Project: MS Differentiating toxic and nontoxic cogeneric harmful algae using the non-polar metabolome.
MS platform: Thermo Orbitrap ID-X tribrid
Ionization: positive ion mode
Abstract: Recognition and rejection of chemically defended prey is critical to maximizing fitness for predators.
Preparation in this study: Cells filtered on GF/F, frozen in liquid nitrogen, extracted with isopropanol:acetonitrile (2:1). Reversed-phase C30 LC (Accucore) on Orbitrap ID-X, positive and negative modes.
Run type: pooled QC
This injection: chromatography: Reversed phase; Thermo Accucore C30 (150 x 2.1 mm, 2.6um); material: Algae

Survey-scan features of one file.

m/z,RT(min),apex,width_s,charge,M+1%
325.201,0.99,1.2e6,12,-,-
486.306,0.99,1.2e6,13,1,26
488.322,0.99,1.1e6,19,-,-
286.238,0.99,1.0e6,4,-,-
516.317,0.99,9.9e5,17,1,39
500.322,0.99,9.6e5,15,1,31
550.335,0.99,9.1e5,4,-,-
442.316,0.99,8.7e5,22,-,-
339.217,0.99,8.6e5,10,-,-
649.467,0.99,8.3e5,7,1,40
514.337,0.99,7.8e5,14,1,45
573.411,0.99,5.9e5,2,-,-
572.343,0.99,5.8e5,15,-,-
586.358,0.99,5.8e5,8,-,-
498.306,0.99,5.7e5,8,-,-
241.180,1.00,1.7e6,4,-,-
448.290,1.00,1.1e6,8,1,22
546.327,1.00,7.4e5,18,1,46
470.311,1.00,7.3e5,14,1,38
309.206,1.00,6.7e5,15,-,-
602.353,1.00,5.8e5,12,-,-
444.295,1.00,1.9e6,15,1,27
402.285,1.00,1.4e6,19,1,25
458.311,1.00,1.2e6,19,-,-
504.317,1.00,1.0e6,15,1,26
502.337,1.00,9.4e5,19,-,-
456.296,1.00,8.5e5,18,1,30
520.312,1.00,8.5e5,14,-,-
544.348,1.00,8.1e5,20,1,25
514.301,1.00,8.0e5,15,-,-
530.332,1.00,8.0e5,16,1,35
532.348,1.00,6.9e5,18,1,31
484.327,1.00,6.3e5,13,-,-
297.206,1.01,2.2e6,7,1,22
342.264,1.01,2.1e6,5,1,23
199.181,1.01,1.1e6,3,-,-
343.188,1.01,1.0e6,3,-,-
398.326,1.01,8.7e5,6,-,-
235.169,1.01,7.0e5,7,-,-
398.290,1.01,5.6e5,23,-,-
386.290,1.02,2.2e6,5,1,22
341.232,1.02,1.5e6,5,1,25
384.311,1.02,1.0e6,9,-,-
362.217,1.03,2.6e6,5,1,20
486.342,1.03,8.9e5,31,1,36
578.369,1.03,7.6e5,6,1,39
558.364,1.03,6.2e5,18,-,-
390.249,1.04,2.1e6,6,1,19
311.222,1.04,8.0e5,14,-,-
546.364,1.04,7.2e5,10,1,29
594.364,1.04,5.8e5,9,-,-
237.185,1.06,1.8e6,4,1,19
255.195,1.06,1.5e6,5,1,23
300.253,1.06,1.1e6,4,1,22
518.332,1.06,1.1e6,14,-,-
472.327,1.06,9.0e5,27,-,-
500.358,1.06,7.7e5,34,1,31
412.306,1.06,7.2e5,21,1,38
456.332,1.06,6.5e5,34,-,-
574.358,1.06,5.9e5,21,1,47
402.321,1.06,5.8e5,22,-,-
446.311,1.07,1.5e6,9,1,28
383.243,1.07,9.0e5,8,1,21
351.217,1.07,7.3e5,4,-,-
421.317,1.08,3.3e6,4,1,24
277.143,1.09,9.4e5,3,-,-
488.358,1.09,8.2e5,12,-,-
340.212,1.09,7.4e5,4,-,-
269.295,1.10,1.4e6,4,1,21
330.264,1.10,1.2e6,6,1,20
682.395,1.10,6.6e5,4,1,33
430.316,1.11,1.3e6,14,-,-
356.280,1.11,1.1e6,12,1,19
602.411,1.11,1.0e6,3,1,22
285.206,1.11,7.0e5,5,-,-
374.290,1.11,6.5e5,12,-,-
646.437,1.11,6.2e5,3,1,33
343.295,1.11,5.5e5,3,-,-
558.385,1.12,1.7e6,3,1,24
470.332,1.12,1.7e6,3,1,21
514.358,1.12,1.5e6,3,1,28
426.306,1.12,1.3e6,3,1,26
444.332,1.12,8.3e5,13,-,-
530.369,1.12,6.4e5,31,1,29
249.185,1.12,6.2e5,5,-,-
382.280,1.13,8.5e5,3,-,-
502.316,1.14,2.7e6,4,1,30
516.332,1.14,1.1e6,3,1,43
459.249,1.14,8.6e5,4,-,-
470.348,1.14,8.4e5,25,1,26
397.201,1.14,6.0e5,4,-,-
484.363,1.14,5.5e5,31,-,-
358.295,1.15,3.0e6,4,1,27
313.237,1.15,2.2e6,4,1,15
437.193,1.15,1.2e6,4,1,26
335.219,1.15,6.6e5,3,-,-
344.280,1.16,9.4e5,10,-,-
400.342,1.16,8.8e5,4,-,-
316.248,1.16,6.6e5,4,-,-
354.984,1.17,8.2e5,3,-,-
244.264,1.17,5.7e5,3,-,-
378.212,1.19,1.5e6,3,1,16
269.211,1.19,1.4e6,4,1,18
387.193,1.19,1.4e6,3,1,22
406.243,1.19,9.7e5,4,1,22
432.251,1.19,8.7e5,3,1,24
314.269,1.20,1.7e6,4,1,17
251.201,1.20,8.3e5,4,1,21
426.358,1.21,7.8e5,11,-,-
339.253,1.21,5.6e5,18,1,28
958.552,1.22,7.0e5,8,1,52
337.237,1.23,1.0e6,3,1,18
695.325,1.23,6.8e5,4,1,51
508.327,1.24,1.6e6,4,1,33
370.295,1.24,1.5e6,7,1,23
325.237,1.24,9.3e5,8,1,23
426.321,1.24,5.7e5,13,1,35
412.342,1.25,8.6e5,10,-,-
437.193,1.25,6.2e5,7,1,29
1143.640,1.26,5.3e5,5,1,73
1121.658,1.28,1.1e6,4,1,66
458.348,1.28,7.0e5,29,1,32
414.321,1.29,1.8e6,13,1,25
327.217,1.29,5.7e5,7,-,-
344.243,1.29,5.5e5,3,-,-
372.274,1.30,3.4e6,3,1,20
358.259,1.30,2.2e6,3,1,23
309.206,1.30,1.7e6,4,1,22
295.227,1.30,1.2e6,4,1,16
349.199,1.30,9.1e5,3,1,21
281.175,1.30,8.5e5,3,1,25
277.180,1.30,6.4e5,3,1,18
313.201,1.30,6.0e5,3,-,-
400.306,1.31,1.7e6,5,1,25
328.285,1.31,8.9e5,7,-,-
460.327,1.31,5.9e5,8,1,28
697.341,1.32,2.3e6,4,1,38
428.337,1.32,1.7e6,7,1,24
283.227,1.32,8.7e5,6,-,-
1069.716,1.32,7.6e5,4,1,55
492.353,1.32,6.0e5,3,1,30
351.253,1.32,5.5e5,6,-,-
304.285,1.32,5.4e5,9,-,-
383.279,1.33,8.8e5,3,1,20
958.552,1.34,1.1e6,4,1,55
470.384,1.34,8.4e5,9,1,28
508.384,1.34,6.0e5,4,1,32
552.411,1.34,5.9e5,3,-,-
304.300,1.35,2.6e6,3,1,19
510.342,1.35,1.3e6,3,1,33
474.342,1.35,6.3e5,27,1,30
297.242,1.38,2.3e6,4,1,19
342.300,1.38,1.9e6,4,1,21
444.368,1.38,7.0e5,7,1,27
514.374,1.38,5.3e5,38,-,-
384.347,1.39,1.4e6,4,1,31
398.363,1.39,8.9e5,4,1,22
279.232,1.39,8.7e5,4,1,24
492.353,1.40,3.0e6,4,1,26
297.326,1.41,1.4e6,3,1,22
416.337,1.41,5.5e5,11,1,32
349.237,1.43,2.8e6,3,1,24
556.348,1.43,1.3e6,4,1,31
493.279,1.43,7.9e5,3,1,26
536.358,1.43,6.8e5,4,-,-
277.216,1.43,6.1e5,4,-,-
1043.555,1.43,5.6e5,3,1,55
372.311,1.44,1.3e6,7,1,23
257.190,1.44,9.2e5,3,-,-
511.290,1.44,7.0e5,4,1,29
414.358,1.44,6.2e5,8,1,27
692.416,1.45,5.8e5,5,1,49
664.384,1.46,7.6e5,4,-,-
630.442,1.46,6.9e5,3,1,36
586.416,1.47,1.1e6,3,1,32
637.229,1.47,5.8e5,3,1,31
542.390,1.47,1.2e6,3,1,29
498.364,1.47,1.2e6,3,1,20
486.379,1.48,6.5e5,15,1,37
472.363,1.49,7.8e5,9,1,29
454.337,1.49,7.5e5,3,1,23
410.311,1.49,6.9e5,3,-,-
512.394,1.49,6.0e5,19,1,43
718.401,1.50,2.4e6,3,1,38
506.369,1.50,9.1e5,3,1,27
332.331,1.51,9.6e5,3,-,-
536.358,1.52,3.4e6,4,1,34
474.306,1.52,2.0e6,3,1,23
335.258,1.52,1.7e6,3,1,24
398.326,1.52,1.6e6,4,1,27
355.284,1.52,1.4e6,2,-,-
502.337,1.52,1.4e6,4,1,28
342.300,1.52,1.3e6,3,-,-
479.261,1.52,9.0e5,3,-,-
353.269,1.52,7.1e5,9,-,-
544.384,1.52,5.4e5,32,-,-
297.242,1.53,1.4e6,4,-,-
400.342,1.54,2.8e6,5,1,21
388.212,1.54,9.1e5,4,1,21
558.364,1.54,7.4e5,4,-,-
